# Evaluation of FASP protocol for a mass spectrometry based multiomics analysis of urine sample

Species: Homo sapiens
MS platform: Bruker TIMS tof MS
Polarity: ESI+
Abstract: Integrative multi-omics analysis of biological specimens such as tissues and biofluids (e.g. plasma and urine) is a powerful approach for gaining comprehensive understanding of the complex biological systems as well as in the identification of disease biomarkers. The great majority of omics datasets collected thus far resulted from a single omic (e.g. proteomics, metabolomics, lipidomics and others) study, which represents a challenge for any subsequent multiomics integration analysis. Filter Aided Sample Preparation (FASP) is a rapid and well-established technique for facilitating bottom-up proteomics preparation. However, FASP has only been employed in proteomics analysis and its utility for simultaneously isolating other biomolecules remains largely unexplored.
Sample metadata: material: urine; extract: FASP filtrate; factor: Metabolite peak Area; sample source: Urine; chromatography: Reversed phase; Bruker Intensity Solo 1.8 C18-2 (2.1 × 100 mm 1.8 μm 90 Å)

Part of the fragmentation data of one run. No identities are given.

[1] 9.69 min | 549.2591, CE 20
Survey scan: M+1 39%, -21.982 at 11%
86.093 10
135.044 9
211.119 10
325.093 14
336.187 9
347.106 9
357.312 9
365.091 15
373.228 21
374.036 9
375.167 13
375.245 10
547.241 9
549.258 100

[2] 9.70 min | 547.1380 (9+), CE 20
135.042 78
149.022 84
163.035 37
175.146 35
197.077 37
238.125 39
256.212 44
353.096 43
371.107 73
371.204 41
371.220 52
372.213 38
449.257 42
549.260 100

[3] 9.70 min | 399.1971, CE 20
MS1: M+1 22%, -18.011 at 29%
43.053 65
58.036 62
59.047 82
76.074 63
83.085 63
138.014 77
149.021 72
159.026 67
175.071 63
207.171 91
271.164 100
340.051 62
346.168 61
381.181 67

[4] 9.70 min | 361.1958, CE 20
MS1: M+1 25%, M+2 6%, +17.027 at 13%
43.017 15
61.040 10
119.082 9
121.062 10
133.099 11
143.084 22
152.112 10
155.075 9
163.110 23
169.099 11
179.082 9
258.160 10
265.156 21
361.196 100

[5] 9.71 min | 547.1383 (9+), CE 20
136.045 26
149.022 100
157.063 28
197.080 26
199.020 32
231.061 28
275.065 24
323.092 21
335.085 35
353.098 26
354.099 28
371.108 64
549.262 60
550.260 45

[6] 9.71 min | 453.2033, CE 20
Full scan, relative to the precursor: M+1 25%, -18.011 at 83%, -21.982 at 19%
61.041 39
67.054 39
69.069 51
71.047 46
121.098 54
133.967 45
165.088 54
217.031 43
260.130 40
262.063 41
277.137 82
277.178 100
278.179 60
453.203 81

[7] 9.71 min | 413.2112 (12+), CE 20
43.017 42
55.053 29
57.069 24
71.010 22
73.027 33
135.079 100
136.081 20
145.099 23
181.085 41
201.160 29
219.171 20
237.145 75
237.181 21
238.143 20

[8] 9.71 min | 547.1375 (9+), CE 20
121.026 27
135.043 26
141.013 20
149.021 94
175.073 22
187.076 24
203.068 50
231.063 37
334.240 22
335.085 41
353.094 53
371.107 33
371.212 21
549.260 100

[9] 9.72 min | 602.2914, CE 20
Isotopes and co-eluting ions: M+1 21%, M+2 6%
114.064 7
121.100 7
126.054 20
133.099 13
138.053 20
144.063 11
162.073 7
168.065 10
169.066 8
186.073 23
204.083 100
205.086 8
222.094 13
335.069 7

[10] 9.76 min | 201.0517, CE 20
41.038 47
43.017 68
43.054 39
44.048 21
55.054 100
57.070 11
65.038 10
71.085 16
114.126 97
115.054 30
116.055 11
143.049 12
160.130 19
201.053 34

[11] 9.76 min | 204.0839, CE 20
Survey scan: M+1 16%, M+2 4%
43.017 100
51.028 52
81.072 82
91.054 63
115.132 90
159.800 15
194.199 15

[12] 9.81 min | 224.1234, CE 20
43.054 20
43.057 25
53.038 49
65.038 22
67.054 100
79.053 41
83.087 13
85.063 25
93.068 21
107.084 15
109.099 21
121.062 14
123.079 15
165.051 15
